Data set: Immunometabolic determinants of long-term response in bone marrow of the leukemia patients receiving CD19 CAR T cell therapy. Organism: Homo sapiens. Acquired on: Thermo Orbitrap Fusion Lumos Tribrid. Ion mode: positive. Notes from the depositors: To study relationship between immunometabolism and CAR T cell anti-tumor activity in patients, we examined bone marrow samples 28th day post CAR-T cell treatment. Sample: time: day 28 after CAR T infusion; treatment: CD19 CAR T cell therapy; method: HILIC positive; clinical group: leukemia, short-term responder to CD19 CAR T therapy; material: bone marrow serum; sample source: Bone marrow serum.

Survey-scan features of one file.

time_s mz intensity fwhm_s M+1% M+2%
265 129.0658 1.4e6 12 - -
265 137.0593 2.8e5 10 - -
265 482.4051 1.8e5 39 - -
265 286.1035 6.5e5 6 - -
266 154.0611 8.1e5 9 - -
266 110.0349 4.5e5 10 - -
266 102.0913 3.5e5 29 - -
266 118.0649 3.4e5 11 - -
266 782.5685 2.0e5 12 - -
266 398.3267 1.7e5 9 - -
266 116.1068 8.4e5 5 - -
266 178.2900 7.7e5 4 - -
266 122.0713 4.9e5 31 - -
266 264.1752 3.2e5 7 - -
266 761.5874 1.6e5 38 - -
266 268.9985 1.6e5 5 - -
267 533.2548 8.0e5 43 - -
267 268.1041 2.9e5 10 - -
267 304.0110 1.7e5 3 - -
267 74.0978 1.6e5 13 - -
268 125.0709 1.6e6 3 - -
268 111.0553 1.4e6 7 - -
268 154.0723 2.9e5 9 - -
268 135.0440 1.8e5 18 - -
269 129.0658 1.5e6 3 - -
269 97.0760 9.0e5 5 - -
269 295.0666 2.1e5 7 - -
269 175.0017 2.1e5 9 - -
269 394.3527 1.8e5 44 - -
270 108.0556 5.8e5 9 - -
270 119.0351 3.3e5 13 - -
270 232.0640 2.4e5 15 - -
270 81.0447 6.7e5 99 - -
270 222.1126 3.9e5 24 - -
270 139.0499 3.5e5 12 - -
270 350.1577 3.2e5 28 - -
270 276.1957 1.9e5 9 - -
270 506.2749 1.8e5 27 - -
270 119.0855 1.8e5 32 - -
271 116.1069 1.8e6 5 - -
272 129.0658 1.7e6 11 - -
272 137.0533 1.0e6 9 - -
272 137.0550 5.0e5 11 - -
272 380.2287 1.9e5 5 - -
272 121.0647 4.6e5 26 - -
273 262.1439 5.9e5 31 22 -
273 230.1401 4.3e5 35 - -
273 101.1073 3.6e5 33 - -
273 280.1366 4.7e5 40 - -
274 292.1182 2.3e5 29 - -
274 142.1226 1.7e5 34 - -
275 171.1492 9.9e5 22 13 -
275 311.1857 2.0e5 11 - -
276 266.1656 7.2e5 42 - -
276 74.0600 6.9e5 14 - -
276 248.1282 3.1e5 43 - -
276 261.1599 2.9e5 34 - -
276 130.0652 2.1e5 32 - -
276 149.0961 1.3e6 41 - -
276 97.0396 5.3e5 17 - -
276 253.1046 4.7e5 38 - -
276 232.9982 3.0e5 22 - -
276 446.1809 2.3e5 32 - -
276 268.9985 2.1e5 8 - -
276 198.0622 2.0e5 7 - -
277 229.0038 7.9e5 33 - -
277 81.0447 7.2e5 6 - -
277 128.0706 2.2e5 44 - -
277 144.9822 1.3e6 44 - -
277 294.1339 1.2e6 45 - -
277 264.1463 2.9e5 26 - -
277 87.0440 2.1e5 17 - -
277 186.9946 1.7e5 13 - -
277 354.2277 1.6e5 10 - -
278 112.0505 1.0e6 17 - -
278 291.2533 4.8e5 43 - -
278 147.0553 3.5e5 38 - -
278 338.1577 2.9e5 28 - -
278 172.1332 2.4e5 44 - -
278 177.0910 2.2e5 24 - -
278 149.0710 2.1e5 28 - -
278 276.1958 2.0e5 25 - -
278 606.2854 1.9e5 33 - -
278 680.4806 1.7e5 10 - -
278 108.0556 1.0e6 9 - -
278 280.1544 3.7e5 37 - -
278 96.0443 3.6e5 16 - -
278 264.1760 3.5e5 15 - -
278 198.1852 2.6e5 32 - -
278 277.1546 2.2e5 38 - -
279 308.2797 3.1e5 46 - -
279 354.3367 2.5e5 18 - -
279 264.1729 2.4e5 6 - -
279 109.1012 2.4e5 23 - -
279 363.1803 1.9e5 14 - -
279 81.0698 1.7e5 18 - -
280 226.1803 1.2e6 39 - -
280 112.0505 8.9e5 5 - -
280 88.0756 7.0e5 20 - -
280 445.1776 6.5e5 48 - -
280 258.1087 4.9e5 17 - -
280 209.1536 4.3e5 36 - -
280 264.1429 3.5e5 39 - -
280 395.2063 2.6e5 21 - -
280 160.0605 1.9e5 12 - -
280 84.0807 1.7e5 28 - -
280 424.3428 1.6e5 6 - -
280 532.2514 1.9e6 49 - -
280 288.2535 1.5e6 40 - -
280 228.1960 1.0e6 40 - -
280 74.0600 7.4e5 5 - -
280 99.0552 5.1e5 41 - -
280 137.0709 3.5e5 40 - -
280 319.2844 2.5e5 21 - -
280 336.3262 2.2e5 29 - -
280 198.1488 2.0e5 24 - -
281 285.0945 7.8e5 41 24 -
281 270.1029 3.8e5 25 - -
281 372.3108 2.8e5 10 - -
281 258.2065 2.7e5 34 - -
281 168.9825 2.0e5 13 - -
281 391.1671 1.7e5 27 - -
281 173.1325 1.7e5 24 - -
281 108.0555 1.2e6 2 - -
281 266.1387 1.1e6 40 18 -
281 102.1277 9.3e5 3 - -
281 122.0712 6.7e5 28 - -
281 380.1679 5.2e5 44 - -
281 127.0726 4.4e5 14 - -
281 234.0433 2.6e5 14 - -
281 170.1175 2.3e5 44 - -
281 664.4570 2.2e5 29 - -
281 191.1431 1.6e5 38 - -
282 162.0662 9.8e5 44 - -
282 81.0447 8.6e5 5 - -
282 416.2644 2.9e5 34 - -
282 191.0703 2.1e5 43 - -
282 230.1751 1.7e5 16 - -
282 130.0861 1.7e5 40 - -
282 429.1828 1.7e5 5 - -
282 352.3059 3.2e5 50 - -
282 214.9875 1.9e5 25 - -
283 178.2876 7.8e5 4 - -
283 322.2953 3.2e5 29 - -
284 102.1277 1.3e6 3 - -
284 178.2901 6.7e5 5 - -
284 221.0922 5.3e5 47 - -
284 289.2570 3.0e5 37 - -
284 575.2556 2.3e5 24 - -
284 109.0760 2.3e5 21 - -
284 211.9930 1.9e5 21 - -
284 180.1019 1.7e5 27 - -
284 242.2116 1.7e5 32 - -
284 108.0556 1.6e6 3 - -
284 118.0651 4.1e5 43 - -
284 203.0620 4.0e5 44 - -
284 205.1336 3.0e5 50 - -
284 300.2018 2.7e5 43 - -
284 250.0253 2.3e5 26 - -
284 247.0884 2.0e5 20 - -
284 178.0711 2.0e5 29 - -
284 271.0144 1.8e5 27 - -
284 272.1503 1.7e5 25 - -
284 537.1915 1.7e5 24 - -
285 228.0198 4.7e5 32 - -
285 371.3269 2.9e5 11 - -
285 152.0706 1.6e5 32 - -
285 114.0913 9.6e5 8 - -
285 244.1908 6.5e5 42 16 -
285 113.0458 4.8e5 30 - -
285 123.0804 3.5e5 40 - -
285 95.0855 3.0e5 43 - -
285 296.1317 1.8e5 27 - -
286 102.1277 1.6e6 10 - -
286 238.1439 1.0e6 126 - -
286 335.2792 3.4e5 40 - -
286 229.1993 2.5e5 14 - -
286 267.0837 2.0e5 27 - -
286 165.1386 2.0e5 28 - -
286 301.0896 1.9e5 31 - -
286 74.0600 9.5e5 12 - -
286 147.0804 3.1e5 35 - -
287 146.9803 6.2e5 44 - -
287 165.1134 5.2e5 41 - -
287 74.0979 1.9e5 5 - -
287 579.2569 1.9e5 35 - -
287 196.1260 1.9e5 31 - -
288 179.1179 2.9e5 39 - -
288 250.1439 1.9e5 22 - -
288 336.3111 2.2e5 39 - -
288 268.2634 1.7e5 12 - -
289 249.1598 3.1e5 43 - -
289 362.1574 3.1e5 48 - -
289 344.2279 2.5e5 37 - -
289 650.4391 2.4e5 10 - -
289 534.2572 2.2e5 5 - -
289 352.3210 4.5e5 38 - -
289 264.1761 2.9e5 16 - -
289 251.1852 2.8e5 16 - -
289 502.3268 2.1e5 11 - -
